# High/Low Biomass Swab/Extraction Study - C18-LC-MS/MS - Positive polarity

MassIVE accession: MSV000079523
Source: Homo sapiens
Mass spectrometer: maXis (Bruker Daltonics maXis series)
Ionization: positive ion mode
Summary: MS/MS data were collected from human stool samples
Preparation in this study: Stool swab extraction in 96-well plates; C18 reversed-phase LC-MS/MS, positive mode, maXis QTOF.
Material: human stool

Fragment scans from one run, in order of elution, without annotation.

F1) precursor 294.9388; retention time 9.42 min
1) pic 85.1026 / 26
2) pic 90.9762 / 100
3) pic 111.0519 / 17
4) pic 136.0704 / 16
5) pic 158.9650 / 54
6) pic 167.0565 / 17
7) pic 193.0977 / 20
8) pic 225.1013 / 21
9) pic 226.9520 / 81
10) pic 226.9793 / 20
11) pic 227.1223 / 18
12) pic 238.1045 / 20
13) pic 278.2060 / 20
14) pic 293.1652 / 19

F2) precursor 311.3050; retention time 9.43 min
1) pic 101.0967 / 53
2) pic 106.9565 / 41
3) pic 158.9671 / 83
4) pic 174.9361 / 52
5) pic 212.1185 / 46
6) pic 222.8578 / 50
7) pic 242.1621 / 51
8) pic 243.9381 / 54
9) pic 255.1085 / 48
10) pic 256.1638 / 59
11) pic 275.2097 / 42
12) pic 293.2268 / 42
13) pic 309.3065 / 56
14) pic 311.3005 / 100

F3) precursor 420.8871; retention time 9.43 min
1) pic 158.9648 / 34
2) pic 180.9951 / 43
3) pic 210.2203 / 33
4) pic 226.9537 / 100
5) pic 237.0381 / 33
6) pic 286.9656 / 32
7) pic 291.0587 / 34
8) pic 312.1593 / 32
9) pic 317.6915 / 40
10) pic 353.0587 / 51
11) pic 376.1605 / 33
12) pic 418.2389 / 34
13) pic 419.2471 / 32
14) pic 419.2777 / 34

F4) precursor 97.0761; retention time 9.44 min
1) pic 81.0706 / 29
2) pic 97.0768 / 100

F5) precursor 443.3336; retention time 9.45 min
1) pic 119.0130 / 20
2) pic 129.0978 / 17
3) pic 189.1262 / 20
4) pic 206.1126 / 20
5) pic 216.9203 / 17
6) pic 228.9958 / 18
7) pic 252.1164 / 18
8) pic 315.1487 / 18
9) pic 389.1695 / 17
10) pic 390.1736 / 17
11) pic 441.1089 / 19
12) pic 441.1988 / 20
13) pic 441.3146 / 24
14) pic 443.3319 / 100

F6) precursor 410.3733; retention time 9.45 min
1) pic 94.0647 / 67
2) pic 123.0462 / 68
3) pic 160.1223 / 62
4) pic 175.0597 / 57
5) pic 184.9065 / 80
6) pic 192.1761 / 55
7) pic 226.9509 / 100
8) pic 250.2133 / 64
9) pic 281.0952 / 64
10) pic 350.2215 / 57
11) pic 365.3521 / 87
12) pic 368.3734 / 57
13) pic 373.0897 / 56
14) pic 376.3311 / 78

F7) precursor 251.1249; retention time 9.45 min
1) pic 89.0579 / 47
2) pic 131.0979 / 42
3) pic 149.1055 / 33
4) pic 153.1653 / 5
5) pic 158.8994 / 10
6) pic 167.1079 / 27
7) pic 173.0976 / 48
8) pic 180.0775 / 44
9) pic 184.8876 / 42
10) pic 192.1375 / 36
11) pic 205.0806 / 38
12) pic 249.1075 / 40
13) pic 249.1420 / 55
14) pic 251.1253 / 100

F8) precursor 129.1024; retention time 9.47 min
1) pic 128.0789 / 15
2) pic 128.1140 / 17
3) pic 129.1032 / 100

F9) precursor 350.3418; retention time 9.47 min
1) pic 107.0842 / 10
2) pic 124.0741 / 8
3) pic 142.1247 / 9
4) pic 151.0927 / 14
5) pic 162.0834 / 8
6) pic 183.0837 / 11
7) pic 194.1604 / 8
8) pic 216.9256 / 13
9) pic 236.9712 / 8
10) pic 250.1571 / 11
11) pic 250.2137 / 11
12) pic 303.3116 / 11
13) pic 321.3144 / 29
14) pic 350.3423 / 100

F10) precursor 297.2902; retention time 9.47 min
1) pic 125.1394 / 41
2) pic 152.1437 / 34
3) pic 172.0975 / 30
4) pic 174.0986 / 39
5) pic 181.0850 / 37
6) pic 196.0962 / 30
7) pic 237.1150 / 33
8) pic 250.1571 / 39
9) pic 251.1927 / 30
10) pic 252.8805 / 42
11) pic 255.2963 / 32
12) pic 279.1158 / 31
13) pic 286.9526 / 47
14) pic 297.2918 / 100

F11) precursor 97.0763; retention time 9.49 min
1) pic 91.4283 / 20
2) pic 97.0760 / 100

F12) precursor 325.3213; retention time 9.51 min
1) pic 85.1009 / 42
2) pic 90.9786 / 73
3) pic 101.0689 / 41
4) pic 122.1153 / 42
5) pic 158.9629 / 37
6) pic 177.1152 / 35
7) pic 190.9039 / 39
8) pic 200.1061 / 34
9) pic 214.1070 / 36
10) pic 257.1516 / 36
11) pic 265.2196 / 32
12) pic 282.2034 / 39
13) pic 323.3085 / 46
14) pic 325.3213 / 100

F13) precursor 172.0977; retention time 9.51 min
1) pic 87.0438 / 55
2) pic 102.0687 / 44
3) pic 172.0989 / 100

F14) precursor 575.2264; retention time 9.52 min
1) pic 125.9057 / 41
2) pic 204.0913 / 26
3) pic 212.1159 / 27
4) pic 261.1121 / 72
5) pic 262.1104 / 25
6) pic 265.1192 / 26
7) pic 301.2203 / 34
8) pic 313.1159 / 33
9) pic 327.2385 / 26
10) pic 337.1055 / 100
11) pic 338.1051 / 40
12) pic 353.2573 / 28
13) pic 365.1307 / 35
14) pic 573.4465 / 66

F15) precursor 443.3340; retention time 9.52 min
1) pic 182.1487 / 15
2) pic 196.0961 / 16
3) pic 226.9467 / 29
4) pic 259.0361 / 16
5) pic 308.9923 / 21
6) pic 315.0997 / 23
7) pic 317.2031 / 17
8) pic 333.1076 / 29
9) pic 334.1113 / 16
10) pic 359.1748 / 16
11) pic 389.1698 / 22
12) pic 441.2099 / 17
13) pic 441.3602 / 17
14) pic 443.3333 / 100

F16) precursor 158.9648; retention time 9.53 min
1) pic 90.9781 / 100
2) pic 96.0578 / 13

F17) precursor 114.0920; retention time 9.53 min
1) pic 106.9878 / 7
2) pic 114.0930 / 100

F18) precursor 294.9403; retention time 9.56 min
1) pic 90.9766 / 43
2) pic 100.9194 / 22
3) pic 125.0865 / 16
4) pic 151.9040 / 25
5) pic 158.9661 / 61
6) pic 160.0377 / 29
7) pic 160.9772 / 16
8) pic 194.1944 / 20
9) pic 197.0837 / 24
10) pic 220.1545 / 20
11) pic 226.9536 / 100
12) pic 249.1512 / 31
13) pic 255.1131 / 16
14) pic 293.1739 / 16

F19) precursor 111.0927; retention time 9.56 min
1) pic 110.0708 / 56
2) pic 110.9854 / 8
3) pic 111.0537 / 30
4) pic 111.0683 / 34
5) pic 111.0932 / 100
6) pic 111.1300 / 5

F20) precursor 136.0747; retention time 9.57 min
1) pic 107.0723 / 61
2) pic 119.0614 / 90
3) pic 120.0571 / 100
4) pic 122.0828 / 58
5) pic 124.9665 / 79

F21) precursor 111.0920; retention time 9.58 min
1) pic 110.0732 / 12
2) pic 110.0987 / 7
3) pic 111.0572 / 20
4) pic 111.0699 / 16
5) pic 111.0921 / 100

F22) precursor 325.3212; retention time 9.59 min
1) pic 86.0721 / 29
2) pic 90.9775 / 100
3) pic 158.9641 / 35
4) pic 190.8997 / 31
5) pic 191.0674 / 29
6) pic 209.1498 / 30
7) pic 216.9529 / 37
8) pic 259.0989 / 37
9) pic 282.0967 / 36
10) pic 282.2852 / 31
11) pic 284.9120 / 32
12) pic 307.1569 / 41
13) pic 323.1809 / 32
14) pic 325.3204 / 85

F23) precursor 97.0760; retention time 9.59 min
1) pic 79.2657 / 30
2) pic 97.0763 / 100

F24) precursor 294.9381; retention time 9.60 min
1) pic 90.9756 / 100
2) pic 93.0685 / 18
3) pic 151.1102 / 20
4) pic 153.1283 / 17
5) pic 158.9650 / 68
6) pic 158.9927 / 19
7) pic 173.0940 / 22
8) pic 198.2090 / 17
9) pic 226.9514 / 88
10) pic 235.1378 / 18
11) pic 254.1133 / 21
12) pic 278.1462 / 17
13) pic 280.2224 / 22
14) pic 293.2045 / 18

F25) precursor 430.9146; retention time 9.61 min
1) pic 87.0430 / 17
2) pic 90.9744 / 33
3) pic 158.9643 / 23
4) pic 191.0339 / 18
5) pic 220.1207 / 21
6) pic 226.9504 / 100
7) pic 227.9559 / 27
8) pic 243.9473 / 22
9) pic 259.1156 / 19
10) pic 294.9239 / 18
11) pic 298.2766 / 19
12) pic 365.1258 / 36
13) pic 365.1545 / 19
14) pic 429.3135 / 29

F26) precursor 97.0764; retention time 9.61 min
1) pic 97.0087 / 32
2) pic 97.0538 / 40
3) pic 97.0765 / 100
4) pic 97.0949 / 29

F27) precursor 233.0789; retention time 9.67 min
1) pic 91.0619 / 23
2) pic 96.9209 / 17
3) pic 104.0062 / 16
4) pic 118.8594 / 17
5) pic 158.0813 / 17
6) pic 161.1079 / 18
7) pic 172.0985 / 62
8) pic 173.1075 / 20
9) pic 175.1207 / 13
10) pic 188.0836 / 14
11) pic 190.1369 / 12
12) pic 190.8970 / 18
13) pic 192.1436 / 16
14) pic 233.0790 / 100

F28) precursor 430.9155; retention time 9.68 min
1) pic 148.9821 / 17
2) pic 158.9663 / 42
3) pic 188.1218 / 15
4) pic 226.9529 / 100
5) pic 227.9506 / 37
6) pic 338.2527 / 18
7) pic 352.1971 / 16
8) pic 365.1378 / 19
9) pic 365.1835 / 14
10) pic 383.2899 / 15
11) pic 387.3292 / 18
12) pic 395.2498 / 17
13) pic 395.2893 / 16
14) pic 429.3191 / 44

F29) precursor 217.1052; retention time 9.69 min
1) pic 80.9483 / 22
2) pic 82.9468 / 13
3) pic 101.0630 / 13
4) pic 109.0831 / 16
5) pic 119.0394 / 1
6) pic 120.9909 / 8
7) pic 157.0780 / 12
8) pic 158.0781 / 8
9) pic 161.0978 / 8
10) pic 170.9649 / 3
11) pic 174.0908 / 7
12) pic 175.0943 / 10
13) pic 176.1060 / 9
14) pic 217.1080 / 100

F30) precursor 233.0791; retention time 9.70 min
1) pic 84.8774 / 12
2) pic 86.0611 / 22
3) pic 106.0848 / 13
4) pic 107.9647 / 15
5) pic 133.0794 / 19
6) pic 162.1165 / 11
7) pic 172.0980 / 64
8) pic 173.1011 / 17
9) pic 175.0954 / 12
10) pic 176.0640 / 18
11) pic 190.0987 / 18
12) pic 191.1528 / 17
13) pic 214.1160 / 13
14) pic 233.0797 / 100

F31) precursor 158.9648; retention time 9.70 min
1) pic 90.9765 / 100
2) pic 91.9810 / 8
3) pic 100.0482 / 6
4) pic 142.0846 / 9
5) pic 158.9662 / 9

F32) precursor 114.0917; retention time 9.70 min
1) pic 113.0727 / 13
2) pic 113.0875 / 16
3) pic 113.1086 / 24
4) pic 114.0070 / 30
5) pic 114.0922 / 100

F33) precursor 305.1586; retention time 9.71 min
1) pic 113.0579 / 10
2) pic 120.9823 / 11
3) pic 150.1152 / 8
4) pic 164.0869 / 11
5) pic 170.9651 / 12
6) pic 175.9585 / 11
7) pic 176.1194 / 9
8) pic 191.0758 / 10
9) pic 219.1904 / 10
10) pic 288.2680 / 10
11) pic 301.7007 / 10
12) pic 303.1244 / 11
13) pic 303.1667 / 14
14) pic 305.1584 / 100

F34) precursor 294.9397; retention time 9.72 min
1) pic 90.9754 / 51
2) pic 91.0012 / 25
3) pic 108.9896 / 16
4) pic 131.0709 / 23
5) pic 158.9636 / 80
6) pic 159.9692 / 21
7) pic 178.0135 / 28
8) pic 181.0824 / 20
9) pic 213.9849 / 23
10) pic 216.1074 / 22
11) pic 226.9516 / 100
12) pic 228.0886 / 22
13) pic 237.1549 / 19
14) pic 293.1627 / 17

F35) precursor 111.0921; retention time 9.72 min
1) pic 94.0379 / 7
2) pic 111.0920 / 100

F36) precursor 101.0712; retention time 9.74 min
1) pic 101.0691 / 100

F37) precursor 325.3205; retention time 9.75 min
1) pic 90.9757 / 43
2) pic 120.9906 / 18
3) pic 131.0683 / 16
4) pic 158.9654 / 41
5) pic 167.0411 / 14
6) pic 168.0679 / 18
7) pic 182.1189 / 14
8) pic 188.9677 / 19
9) pic 189.0497 / 15
10) pic 233.9140 / 15
11) pic 256.9632 / 14
12) pic 267.0778 / 18
13) pic 288.0916 / 18
14) pic 325.3228 / 100

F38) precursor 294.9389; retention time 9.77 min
1) pic 90.9778 / 37
2) pic 109.0640 / 12
3) pic 129.1134 / 13
4) pic 151.0343 / 13
5) pic 158.9658 / 100
6) pic 160.8626 / 12
7) pic 172.0866 / 12
8) pic 173.1366 / 12
9) pic 226.0147 / 14
10) pic 226.1672 / 12
11) pic 226.9512 / 43
12) pic 249.2139 / 13
13) pic 271.0430 / 13
14) pic 293.1754 / 12

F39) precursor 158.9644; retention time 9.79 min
1) pic 90.9764 / 100
2) pic 99.0798 / 21
3) pic 141.0929 / 10

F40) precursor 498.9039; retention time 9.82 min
1) pic 90.9727 / 28
2) pic 163.0011 / 30
3) pic 216.9237 / 29
4) pic 223.9817 / 29
5) pic 226.9530 / 52
6) pic 227.9543 / 32
7) pic 233.0791 / 34
8) pic 261.1110 / 100
9) pic 267.1560 / 74
10) pic 268.1209 / 27
11) pic 270.9705 / 27
12) pic 362.9206 / 70
13) pic 365.1394 / 43
14) pic 496.5988 / 27

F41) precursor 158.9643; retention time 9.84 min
1) pic 90.9765 / 100
2) pic 91.0182 / 3
3) pic 102.0908 / 19
4) pic 141.1026 / 18
5) pic 158.9674 / 14

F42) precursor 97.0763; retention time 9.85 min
1) pic 96.0440 / 21
2) pic 97.0772 / 100
3) pic 97.2049 / 9

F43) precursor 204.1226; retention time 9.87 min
1) pic 99.9624 / 36
2) pic 101.0627 / 34
3) pic 112.0746 / 27
4) pic 122.0734 / 27
5) pic 130.0846 / 66
6) pic 144.1038 / 25
7) pic 159.0925 / 25
8) pic 161.0722 / 30
9) pic 162.0962 / 29
10) pic 163.0870 / 34
11) pic 163.1124 / 25
12) pic 164.1170 / 27
13) pic 170.0948 / 29
14) pic 204.1187 / 100

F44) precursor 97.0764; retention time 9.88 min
1) pic 97.0768 / 100

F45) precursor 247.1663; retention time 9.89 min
1) pic 102.0667 / 22
2) pic 119.0978 / 18
3) pic 124.0868 / 100
4) pic 136.0752 / 20
5) pic 148.0852 / 19
6) pic 179.9843 / 16
7) pic 181.0849 / 14
8) pic 186.1136 / 57
9) pic 191.1056 / 20
10) pic 205.0894 / 17
11) pic 211.1382 / 14
12) pic 224.0022 / 19
13) pic 228.1304 / 14
14) pic 247.1687 / 36

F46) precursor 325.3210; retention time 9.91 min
1) pic 85.1046 / 46
2) pic 90.9767 / 58
3) pic 112.1169 / 45
4) pic 119.0567 / 29
5) pic 158.9645 / 56
6) pic 189.0609 / 35
7) pic 225.1375 / 39
8) pic 225.1674 / 33
9) pic 226.9579 / 29
10) pic 268.1353 / 34
11) pic 284.2010 / 28
12) pic 285.2880 / 30
13) pic 323.1371 / 50
14) pic 325.3215 / 100

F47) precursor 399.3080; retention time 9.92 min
1) pic 172.1001 / 10
2) pic 196.1046 / 12
3) pic 221.1312 / 12
4) pic 239.1615 / 12
5) pic 254.1033 / 13
6) pic 255.0994 / 10
7) pic 260.8377 / 16
8) pic 261.1114 / 12
9) pic 270.1248 / 11
10) pic 331.1597 / 13
11) pic 333.0075 / 15
12) pic 344.0914 / 11
13) pic 397.3262 / 22
14) pic 399.3057 / 100

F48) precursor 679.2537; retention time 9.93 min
1) pic 194.1166 / 8
2) pic 200.9490 / 15
3) pic 218.1087 / 8
4) pic 226.9519 / 12
5) pic 336.9345 / 8
6) pic 337.1051 / 46
7) pic 339.1131 / 13
8) pic 362.9413 / 14
9) pic 365.1382 / 100
10) pic 365.1811 / 8
11) pic 366.1420 / 15
12) pic 368.1423 / 13
13) pic 408.7797 / 9
14) pic 543.8761 / 8

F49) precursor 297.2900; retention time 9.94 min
1) pic 97.0990 / 40
2) pic 139.1449 / 41
3) pic 173.0983 / 53
4) pic 174.0728 / 49
5) pic 177.1130 / 37
6) pic 184.0836 / 40
7) pic 184.8889 / 64
8) pic 190.0632 / 47
9) pic 200.1038 / 48
10) pic 200.1263 / 42
11) pic 209.1042 / 42
12) pic 225.1679 / 39
13) pic 252.8820 / 37
14) pic 297.2934 / 100

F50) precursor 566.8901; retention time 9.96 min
1) pic 140.0680 / 21
2) pic 158.9626 / 52
3) pic 184.0404 / 22
4) pic 215.0948 / 24
5) pic 226.9512 / 98
6) pic 227.9569 / 23
7) pic 235.1389 / 21
8) pic 337.1029 / 34
9) pic 362.9319 / 40
10) pic 362.9990 / 31
11) pic 364.9471 / 22
12) pic 430.8735 / 25
13) pic 430.9185 / 100
14) pic 492.1921 / 24

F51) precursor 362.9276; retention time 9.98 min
1) pic 90.9769 / 61
2) pic 91.0012 / 20
3) pic 127.0886 / 18
4) pic 140.0631 / 15
5) pic 158.9641 / 100
6) pic 159.9742 / 19
7) pic 185.0772 / 22
8) pic 206.1559 / 15
9) pic 223.0601 / 20
10) pic 226.9520 / 98
11) pic 227.9551 / 29
12) pic 264.2073 / 17
13) pic 323.1300 / 16
14) pic 360.3402 / 15

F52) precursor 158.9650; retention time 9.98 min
1) pic 86.0611 / 11
2) pic 90.9774 / 100
3) pic 90.9993 / 12
4) pic 97.9729 / 12
5) pic 100.0760 / 10
6) pic 113.9623 / 8
7) pic 115.9618 / 20
8) pic 117.9594 / 9
9) pic 141.9565 / 9
10) pic 155.9785 / 7

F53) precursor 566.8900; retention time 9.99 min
1) pic 125.0483 / 33
2) pic 172.0976 / 37
3) pic 226.9520 / 38
4) pic 232.1299 / 31
5) pic 234.2917 / 32
6) pic 249.1425 / 34
7) pic 288.2036 / 35
8) pic 291.9861 / 37
9) pic 303.1352 / 41
10) pic 337.1057 / 100
11) pic 408.2605 / 36
12) pic 468.6737 / 35
13) pic 475.7461 / 41
14) pic 490.7455 / 39

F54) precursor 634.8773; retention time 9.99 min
1) pic 196.9882 / 77
2) pic 247.1100 / 89
3) pic 337.1017 / 96
4) pic 374.9861 / 77
5) pic 402.7635 / 77
6) pic 420.8047 / 83
7) pic 421.8249 / 96
8) pic 442.8654 / 77
9) pic 444.0922 / 83
10) pic 485.4350 / 77
11) pic 613.7406 / 77
12) pic 615.7469 / 100
13) pic 619.3635 / 77
14) pic 632.3049 / 77

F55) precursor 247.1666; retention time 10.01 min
1) pic 111.0457 / 17
2) pic 124.0874 / 100
3) pic 125.0943 / 17
4) pic 137.9673 / 18
5) pic 151.1178 / 23
6) pic 164.0408 / 19
7) pic 164.9664 / 21
8) pic 172.0949 / 17
9) pic 174.1012 / 24
10) pic 207.0102 / 17
11) pic 207.0960 / 16
12) pic 215.0914 / 15
13) pic 219.1518 / 16
14) pic 247.1654 / 35
